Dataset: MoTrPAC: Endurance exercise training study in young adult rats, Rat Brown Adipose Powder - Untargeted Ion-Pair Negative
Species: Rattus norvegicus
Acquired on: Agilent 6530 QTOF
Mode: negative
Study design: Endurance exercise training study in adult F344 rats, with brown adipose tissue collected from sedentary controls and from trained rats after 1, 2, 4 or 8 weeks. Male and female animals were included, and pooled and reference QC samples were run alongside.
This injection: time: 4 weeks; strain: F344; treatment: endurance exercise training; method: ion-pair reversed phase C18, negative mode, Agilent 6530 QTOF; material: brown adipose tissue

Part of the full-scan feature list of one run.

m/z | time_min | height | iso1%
785.041 | 13.11 | 2.7e3 | -
479.023 | 13.11 | 2.3e3 | -
463.014 | 13.11 | 2.2e3 | -
332.183 | 13.11 | 2.0e3 | -
583.033 | 13.12 | 4.8e3 | 43
385.271 | 13.12 | 4.6e3 | -
505.015 | 13.12 | 4.3e3 | -
595.033 | 13.12 | 4.3e3 | -
529.023 | 13.12 | 3.9e3 | -
679.032 | 13.12 | 3.1e3 | 39
489.019 | 13.12 | 2.9e3 | -
594.039 | 13.12 | 2.1e3 | -
251.096 | 13.14 | 5.5e3 | -
559.025 | 13.14 | 4.4e3 | 40
851.038 | 13.14 | 1.9e3 | -
551.029 | 13.16 | 4.9e3 | 42
513.023 | 13.16 | 3.7e3 | -
498.289 | 13.16 | 3.4e3 | -
503.019 | 13.16 | 2.7e3 | -
465.014 | 13.16 | 2.7e3 | -
642.045 | 13.16 | 2.2e3 | -
588.025 | 13.16 | 1.9e3 | -
772.035 | 13.16 | 1.9e3 | -
653.034 | 13.17 | 3.5e3 | -
566.031 | 13.17 | 1.9e3 | -
378.154 | 13.19 | 5.0e3 | -
635.033 | 13.19 | 3.9e3 | 64
797.054 | 13.19 | 2.5e3 | -
375.179 | 13.19 | 2.3e3 | -
811.046 | 13.21 | 2.8e3 | -
489.014 | 13.21 | 2.6e3 | -
457.016 | 13.21 | 2.1e3 | -
381.002 | 13.21 | 1.9e3 | -
532.022 | 13.21 | 1.9e3 | -
629.038 | 13.22 | 3.7e3 | -
801.045 | 13.22 | 3.2e3 | -
507.016 | 13.22 | 3.1e3 | -
539.024 | 13.22 | 2.5e3 | -
439.007 | 13.22 | 2.3e3 | -
419.008 | 13.22 | 2.3e3 | -
